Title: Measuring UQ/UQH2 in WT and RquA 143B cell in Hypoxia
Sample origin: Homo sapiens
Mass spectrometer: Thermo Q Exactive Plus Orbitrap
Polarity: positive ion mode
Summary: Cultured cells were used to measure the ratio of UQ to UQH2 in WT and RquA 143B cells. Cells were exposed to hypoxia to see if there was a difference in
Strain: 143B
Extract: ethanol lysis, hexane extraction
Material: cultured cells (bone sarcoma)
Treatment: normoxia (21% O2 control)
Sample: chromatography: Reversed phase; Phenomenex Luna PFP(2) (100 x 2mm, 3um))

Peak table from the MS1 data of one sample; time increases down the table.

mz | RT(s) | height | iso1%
906.604 | 52 | 6.2e4 | -
826.538 | 52 | 5.1e4 | -
898.572 | 52 | 4.8e4 | 59
851.658 | 52 | 3.6e4 | -
870.550 | 52 | 3.0e4 | -
886.510 | 52 | 4.7e4 | -
861.509 | 52 | 4.7e4 | -
848.651 | 52 | 4.6e4 | -
827.691 | 52 | 3.9e4 | -
830.568 | 52 | 7.1e4 | -
839.667 | 52 | 5.9e4 | -
905.597 | 52 | 1.4e5 | -
855.556 | 52 | 4.4e4 | -
872.561 | 52 | 4.0e4 | -
702.544 | 52 | 3.9e4 | -
892.483 | 52 | 3.8e4 | -
773.493 | 52 | 1.6e5 | -
886.515 | 52 | 4.7e4 | -
854.550 | 52 | 7.5e4 | -
757.589 | 52 | 3.3e4 | -
865.670 | 52 | 3.1e4 | -
680.499 | 53 | 5.4e4 | -
854.543 | 53 | 4.9e4 | -
680.487 | 53 | 8.9e4 | 52
755.554 | 54 | 7.2e4 | -
839.658 | 54 | 6.5e4 | -
840.661 | 54 | 5.1e4 | -
713.440 | 54 | 4.4e4 | -
885.547 | 54 | 3.5e4 | -
803.648 | 54 | 4.7e4 | -
828.683 | 54 | 4.2e4 | -
872.552 | 55 | 3.4e4 | -
881.592 | 55 | 3.0e4 | -
860.621 | 55 | 5.3e4 | -
826.665 | 55 | 5.1e4 | -
868.682 | 55 | 3.6e4 | -
911.558 | 55 | 3.1e4 | -
636.498 | 55 | 5.6e4 | -
765.591 | 56 | 3.5e4 | -
833.594 | 56 | 3.2e4 | -
731.590 | 56 | 1.6e5 | -
865.661 | 56 | 3.5e4 | -
633.646 | 56 | 3.9e4 | -
866.685 | 56 | 3.7e4 | -
722.470 | 56 | 8.9e4 | 42
840.680 | 56 | 5.9e4 | -
604.529 | 56 | 6.0e4 | -
669.420 | 57 | 8.3e4 | 49
713.444 | 57 | 6.0e4 | -
686.394 | 57 | 4.1e4 | -
631.625 | 57 | 4.0e4 | -
860.647 | 57 | 5.9e4 | -
788.315 | 57 | 3.1e4 | -
802.645 | 57 | 1.1e5 | -
849.654 | 57 | 3.0e4 | -
641.365 | 57 | 4.5e4 | -
603.413 | 57 | 7.1e4 | 41
625.395 | 57 | 6.7e4 | 36
892.681 | 58 | 3.2e4 | -
872.540 | 58 | 3.2e4 | -
765.597 | 58 | 3.8e4 | -
829.724 | 58 | 3.7e4 | -
680.503 | 58 | 3.8e4 | -
858.601 | 58 | 3.6e4 | -
604.538 | 58 | 5.8e4 | -
826.661 | 59 | 5.0e4 | -
896.549 | 59 | 3.1e4 | -
741.563 | 59 | 3.1e4 | -
634.415 | 59 | 1.3e5 | 40
791.621 | 59 | 9.7e4 | -
828.687 | 59 | 3.9e4 | -
847.507 | 59 | 3.0e4 | -
702.544 | 59 | 3.2e4 | -
913.586 | 60 | 3.1e4 | -
840.677 | 60 | 5.9e4 | -
874.548 | 60 | 4.1e4 | -
788.316 | 60 | 3.1e4 | -
868.681 | 60 | 3.5e4 | -
860.622 | 60 | 4.6e4 | -
805.579 | 60 | 3.4e4 | -
679.512 | 61 | 1.1e5 | -
757.566 | 61 | 4.4e4 | -
739.546 | 61 | 9.6e4 | -
860.645 | 61 | 5.2e4 | -
866.684 | 61 | 4.2e4 | -
828.676 | 61 | 3.6e4 | -
872.544 | 61 | 3.0e4 | -
688.522 | 61 | 6.9e4 | 42
604.525 | 61 | 5.9e4 | -
765.591 | 61 | 4.0e4 | -
849.672 | 62 | 3.1e4 | -
631.639 | 62 | 3.9e4 | -
829.725 | 62 | 3.2e4 | -
872.553 | 62 | 3.1e4 | -
644.494 | 63 | 6.7e4 | -
828.687 | 63 | 3.4e4 | -
757.560 | 63 | 4.2e4 | -
865.668 | 63 | 3.2e4 | -
765.579 | 63 | 3.3e4 | -
840.652 | 64 | 6.9e4 | -
886.512 | 64 | 4.9e4 | -
826.661 | 64 | 4.9e4 | -
829.702 | 64 | 3.2e4 | -
600.472 | 65 | 6.1e4 | -
840.666 | 65 | 6.4e4 | -
805.579 | 65 | 3.4e4 | -
866.658 | 65 | 3.2e4 | -
860.619 | 66 | 5.0e4 | -
828.685 | 66 | 3.7e4 | -
852.684 | 66 | 3.1e4 | -
829.723 | 66 | 3.7e4 | -
886.536 | 66 | 3.6e4 | -
750.650 | 67 | 6.8e4 | -
886.510 | 67 | 3.5e4 | -
702.541 | 67 | 5.8e4 | -
631.624 | 67 | 3.7e4 | -
874.535 | 67 | 3.0e4 | -
765.569 | 67 | 3.9e4 | -
849.669 | 67 | 3.1e4 | -
886.535 | 68 | 3.1e4 | -
910.530 | 68 | 3.2e4 | -
791.623 | 69 | 8.8e4 | -
840.651 | 69 | 7.1e4 | -
885.551 | 69 | 3.0e4 | -
805.570 | 69 | 3.8e4 | -
606.544 | 69 | 5.7e4 | -
889.538 | 69 | 3.9e4 | -
701.409 | 70 | 1.5e5 | -
777.573 | 70 | 1.4e5 | -
658.511 | 70 | 6.7e4 | 39
624.298 | 70 | 3.3e4 | -
911.558 | 70 | 3.1e4 | -
880.593 | 70 | 4.5e4 | -
874.550 | 70 | 3.9e4 | -
849.674 | 70 | 3.6e4 | -
829.729 | 70 | 3.6e4 | -
872.547 | 70 | 3.5e4 | -
848.646 | 70 | 4.9e4 | -
803.648 | 70 | 4.5e4 | -
885.534 | 70 | 3.6e4 | -
647.458 | 71 | 7.6e4 | 53
860.643 | 71 | 6.0e4 | -
680.490 | 71 | 4.8e4 | 63
665.458 | 71 | 4.1e4 | -
865.667 | 71 | 3.6e4 | -
848.670 | 71 | 6.5e4 | -
604.530 | 71 | 5.3e4 | -
833.589 | 71 | 4.2e4 | -
866.682 | 71 | 4.1e4 | -
828.683 | 71 | 4.1e4 | -
868.678 | 71 | 4.1e4 | 60
925.515 | 71 | 3.0e4 | -
741.554 | 71 | 4.1e4 | -
858.610 | 71 | 3.3e4 | -
631.633 | 71 | 4.5e4 | -
860.618 | 71 | 5.9e4 | 53
868.498 | 71 | 3.5e4 | 58
700.522 | 71 | 3.4e4 | -
840.668 | 72 | 8.0e4 | -
886.535 | 72 | 3.6e4 | -
913.579 | 72 | 3.3e4 | -
701.411 | 72 | 6.6e4 | -
614.486 | 72 | 1.1e5 | 30
779.572 | 72 | 5.9e4 | -
849.677 | 72 | 3.2e4 | -
860.644 | 73 | 6.2e4 | 64
889.541 | 73 | 4.7e4 | -
805.562 | 73 | 4.1e4 | -
854.558 | 73 | 3.8e4 | 55
828.683 | 73 | 3.6e4 | -
874.538 | 73 | 3.6e4 | -
804.577 | 74 | 6.3e4 | -
741.559 | 74 | 3.9e4 | -
866.658 | 74 | 3.9e4 | -
910.535 | 74 | 3.8e4 | -
702.543 | 74 | 3.2e4 | -
695.567 | 74 | 3.3e4 | -
765.580 | 74 | 4.6e4 | -
872.557 | 74 | 3.3e4 | -
694.567 | 75 | 1.6e5 | -
861.647 | 75 | 3.5e4 | -
840.651 | 75 | 9.0e4 | -
902.563 | 75 | 3.6e4 | -
846.642 | 75 | 3.0e4 | -
828.688 | 75 | 4.0e4 | -
865.668 | 75 | 3.9e4 | -
885.546 | 75 | 3.4e4 | -
765.567 | 75 | 5.2e4 | -
852.665 | 75 | 3.5e4 | 51
892.681 | 75 | 3.3e4 | -
913.573 | 75 | 3.2e4 | -
886.510 | 75 | 3.9e4 | -
913.583 | 75 | 3.0e4 | -
860.642 | 76 | 7.1e4 | -
866.682 | 76 | 4.1e4 | -
874.535 | 76 | 3.3e4 | -
852.684 | 76 | 3.5e4 | -
840.646 | 76 | 8.5e4 | -
831.570 | 76 | 4.2e4 | -
805.578 | 76 | 3.8e4 | -
758.223 | 76 | 3.6e4 | -
863.655 | 76 | 8.3e4 | -
803.648 | 76 | 5.0e4 | -
868.482 | 76 | 4.4e4 | -
866.659 | 76 | 3.5e4 | -
858.610 | 76 | 3.2e4 | -
768.328 | 76 | 3.0e4 | -
865.663 | 78 | 3.8e4 | -
874.549 | 78 | 3.6e4 | -
829.722 | 78 | 3.4e4 | -
716.557 | 78 | 9.3e4 | -
889.537 | 78 | 4.5e4 | -
858.587 | 78 | 3.0e4 | -
868.479 | 78 | 4.9e4 | -
852.662 | 78 | 3.4e4 | 47
837.623 | 78 | 1.3e5 | -
803.643 | 78 | 4.2e4 | -
868.682 | 78 | 3.5e4 | -
680.491 | 78 | 3.2e4 | -
701.409 | 79 | 1.6e5 | -
631.629 | 79 | 9.1e4 | -
601.518 | 79 | 6.0e4 | 34
685.432 | 79 | 5.5e4 | -
840.665 | 80 | 9.1e4 | -
849.669 | 80 | 3.6e4 | -
865.664 | 80 | 3.7e4 | -
872.547 | 80 | 3.1e4 | -
860.640 | 80 | 6.8e4 | -
829.702 | 80 | 3.4e4 | -
664.453 | 80 | 1.4e5 | 26
647.457 | 80 | 9.2e4 | -
625.393 | 80 | 7.6e4 | -
620.437 | 80 | 5.4e4 | 47
702.416 | 80 | 4.4e4 | -
910.543 | 80 | 3.4e4 | -
885.534 | 81 | 3.1e4 | -
886.532 | 81 | 3.0e4 | -
892.675 | 81 | 3.2e4 | 64
852.497 | 81 | 3.1e4 | -
805.570 | 81 | 3.9e4 | -
866.656 | 81 | 4.0e4 | -
911.555 | 81 | 3.0e4 | -
872.550 | 81 | 3.0e4 | -
717.569 | 82 | 4.5e4 | -
829.719 | 82 | 3.9e4 | -
858.609 | 82 | 3.2e4 | -
874.550 | 82 | 3.4e4 | 70
764.610 | 82 | 1.5e5 | -
837.632 | 82 | 1.4e5 | -
857.582 | 82 | 4.8e4 | -
849.672 | 83 | 3.8e4 | -
852.504 | 83 | 3.7e4 | -
805.553 | 83 | 3.2e4 | -
868.676 | 83 | 4.5e4 | -
840.655 | 83 | 8.6e4 | -
866.655 | 83 | 3.6e4 | -
647.458 | 83 | 7.1e4 | 57
680.488 | 83 | 5.6e4 | -
631.629 | 83 | 3.6e4 | -
662.446 | 83 | 3.1e4 | -
822.487 | 83 | 3.0e4 | 50
840.642 | 84 | 8.9e4 | -
741.551 | 84 | 5.2e4 | -
861.641 | 84 | 3.9e4 | -
849.651 | 84 | 3.3e4 | -
889.541 | 84 | 3.8e4 | -
651.441 | 84 | 3.7e4 | -
829.696 | 84 | 3.5e4 | -
858.585 | 84 | 3.2e4 | -
650.440 | 85 | 9.8e4 | -
865.663 | 85 | 4.2e4 | -
805.582 | 85 | 3.6e4 | -
672.527 | 85 | 3.2e4 | -
647.458 | 85 | 8.1e4 | -
868.674 | 85 | 3.8e4 | -
681.488 | 86 | 3.1e4 | -
840.642 | 86 | 8.8e4 | -
858.608 | 86 | 3.6e4 | -
733.570 | 86 | 1.4e5 | -
611.607 | 86 | 3.2e4 | -
852.513 | 86 | 3.5e4 | -
868.488 | 86 | 4.9e4 | -
868.470 | 86 | 5.1e4 | -
863.651 | 87 | 6.4e4 | -
618.421 | 87 | 3.4e4 | 45
886.510 | 87 | 3.4e4 | -
828.687 | 87 | 4.4e4 | -
846.517 | 87 | 3.3e4 | 68
850.668 | 87 | 8.9e4 | -
765.566 | 87 | 6.0e4 | -
840.642 | 87 | 8.5e4 | -
861.640 | 87 | 3.3e4 | -
840.661 | 88 | 9.9e4 | -
849.671 | 88 | 3.9e4 | -
831.576 | 88 | 3.1e4 | -
676.453 | 88 | 7.6e4 | -
791.642 | 88 | 6.4e4 | -
889.557 | 88 | 4.2e4 | -
858.608 | 88 | 3.8e4 | -
852.674 | 88 | 3.4e4 | -
647.459 | 89 | 1.1e5 | 52
680.484 | 89 | 7.9e4 | 45
828.695 | 89 | 3.2e4 | -
861.643 | 89 | 3.1e4 | -
630.632 | 89 | 6.7e4 | 42
600.608 | 89 | 3.0e4 | -
986.600 | 89 | 1.0e5 | 65
991.554 | 89 | 7.0e4 | 61
889.543 | 90 | 3.3e4 | -
677.458 | 90 | 4.0e4 | -
897.608 | 90 | 1.6e5 | 56
840.661 | 90 | 9.1e4 | -
805.564 | 90 | 3.0e4 | -
996.652 | 90 | 3.4e4 | -
791.553 | 90 | 1.6e5 | -
755.559 | 91 | 3.5e4 | -
852.660 | 91 | 3.2e4 | -
861.619 | 91 | 3.1e4 | -
913.573 | 91 | 3.0e4 | -
765.559 | 91 | 5.7e4 | -
868.676 | 91 | 3.8e4 | -
685.432 | 92 | 8.4e4 | -
631.629 | 92 | 6.1e4 | -
831.579 | 92 | 3.4e4 | -
889.566 | 92 | 3.7e4 | -
868.467 | 92 | 3.8e4 | -
880.592 | 92 | 3.4e4 | -
805.573 | 92 | 3.1e4 | -
885.539 | 93 | 3.1e4 | -
874.549 | 93 | 3.0e4 | -
886.529 | 93 | 3.1e4 | -
902.565 | 93 | 3.0e4 | -
840.645 | 93 | 8.7e4 | -
868.689 | 93 | 3.9e4 | -
765.565 | 93 | 6.2e4 | -
829.697 | 93 | 3.9e4 | -
830.569 | 94 | 4.4e4 | -
880.588 | 94 | 3.8e4 | -
846.636 | 94 | 3.3e4 | -
852.667 | 94 | 3.6e4 | -
829.716 | 95 | 4.6e4 | -
868.469 | 95 | 3.6e4 | -
892.678 | 95 | 3.4e4 | -
830.568 | 95 | 3.9e4 | -
657.236 | 95 | 7.9e4 | -
868.485 | 95 | 3.0e4 | -
764.604 | 96 | 1.4e5 | -
852.679 | 96 | 4.2e4 | -
759.930 | 96 | 3.1e4 | -
647.457 | 96 | 1.3e5 | 46
680.485 | 96 | 6.5e4 | -
701.407 | 96 | 6.1e4 | -
631.632 | 96 | 5.2e4 | -
665.452 | 96 | 4.7e4 | -
685.434 | 96 | 3.9e4 | -
868.685 | 96 | 4.2e4 | -
829.723 | 96 | 3.9e4 | -
610.592 | 97 | 6.5e4 | -
630.635 | 97 | 6.3e4 | -
633.645 | 97 | 3.8e4 | -
844.627 | 97 | 3.5e4 | -
802.644 | 97 | 1.4e5 | -
630.621 | 97 | 4.1e4 | -
828.687 | 97 | 4.7e4 | -
606.542 | 97 | 4.1e4 | -
630.547 | 97 | 3.1e4 | -
731.566 | 98 | 1.1e5 | -
606.555 | 98 | 3.1e4 | 35
868.678 | 98 | 4.1e4 | -
750.633 | 98 | 1.4e5 | -
641.345 | 98 | 3.5e4 | 77
852.667 | 98 | 3.5e4 | -
840.660 | 98 | 1.2e5 | -
857.582 | 98 | 4.3e4 | -
849.667 | 98 | 4.0e4 | -
768.266 | 98 | 3.4e4 | -
892.684 | 98 | 3.0e4 | 69
768.330 | 98 | 3.9e4 | -
723.603 | 99 | 6.2e4 | -
805.575 | 99 | 3.0e4 | -
614.385 | 99 | 5.4e4 | -
636.480 | 99 | 4.7e4 | -
861.636 | 99 | 4.2e4 | -
849.661 | 99 | 3.9e4 | -
888.572 | 99 | 4.5e4 | -
614.886 | 99 | 4.0e4 | -
803.646 | 99 | 4.9e4 | -
885.551 | 99 | 3.3e4 | -
907.601 | 100 | 3.4e4 | -
840.645 | 100 | 1.0e5 | -
858.606 | 100 | 3.8e4 | -
889.570 | 100 | 4.1e4 | -
852.667 | 100 | 3.7e4 | -
888.528 | 100 | 4.2e4 | -
678.902 | 100 | 7.5e4 | -
849.668 | 100 | 4.8e4 | -
846.649 | 100 | 3.8e4 | -
903.566 | 100 | 3.4e4 | -
880.589 | 100 | 3.4e4 | 58
889.557 | 100 | 4.1e4 | -
